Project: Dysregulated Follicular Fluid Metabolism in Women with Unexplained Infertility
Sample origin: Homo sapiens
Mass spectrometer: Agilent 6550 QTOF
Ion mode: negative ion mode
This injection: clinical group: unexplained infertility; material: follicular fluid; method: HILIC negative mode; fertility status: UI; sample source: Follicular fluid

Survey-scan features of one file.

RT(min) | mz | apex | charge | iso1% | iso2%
0.15 | 166.9239 | 1.3e3 | - | - | -
0.64 | 148.9486 | 6.4e3 | - | - | -
0.64 | 150.9465 | 3.1e3 | - | - | -
0.68 | 362.9403 | 2.9e4 | - | - | -
0.68 | 158.9779 | 2.8e4 | - | - | -
0.68 | 226.9651 | 2.1e4 | - | - | -
0.68 | 238.9306 | 1.9e4 | - | - | -
0.68 | 160.9762 | 3.6e3 | - | - | -
0.68 | 170.9433 | 3.6e3 | - | - | -
0.68 | 242.9422 | 3.0e3 | - | - | -
0.74 | 378.9175 | 5.3e3 | - | - | -
0.74 | 957.8126 | 5.3e3 | - | - | -
0.74 | 889.8271 | 5.2e3 | - | - | -
0.74 | 991.8039 | 5.1e3 | - | - | -
0.74 | 855.8297 | 5.0e3 | 1 | 50 | -
0.74 | 787.8418 | 4.4e3 | - | - | -
0.74 | 821.8389 | 4.2e3 | - | - | -
0.74 | 925.8240 | 3.0e3 | - | - | -
0.74 | 685.8626 | 2.8e3 | - | - | -
0.74 | 958.3142 | 2.3e3 | - | - | -
0.74 | 924.3237 | 1.9e3 | 2 | 164 | -
0.74 | 720.8578 | 1.7e3 | - | - | -
0.74 | 931.8072 | 1.7e3 | - | - | -
0.74 | 890.3289 | 1.6e3 | - | - | -
0.74 | 788.3472 | 1.2e3 | - | - | -
0.81 | 588.8985 | 2.8e5 | 1 | 8 | 3
0.81 | 656.8857 | 1.5e5 | 1 | 9 | 4
0.81 | 724.8729 | 1.2e5 | 1 | 11 | 4
0.81 | 792.8604 | 1.0e5 | 1 | 12 | 4
0.81 | 860.8479 | 8.7e4 | 1 | 13 | 4
0.81 | 996.8231 | 7.1e4 | - | - | -
0.81 | 894.8409 | 4.0e4 | 1 | 16 | -
0.81 | 758.8650 | 2.7e4 | - | - | -
0.81 | 173.1024 | 9.5e3 | - | - | -
0.81 | 793.3609 | 8.4e3 | 2 | 141 | -
0.81 | 375.1371 | 7.4e3 | - | - | -
0.81 | 145.0974 | 6.2e3 | - | - | -
0.81 | 622.8895 | 4.6e3 | - | - | -
0.81 | 691.3796 | 4.0e3 | - | - | -
0.81 | 883.8451 | 3.4e3 | - | - | -
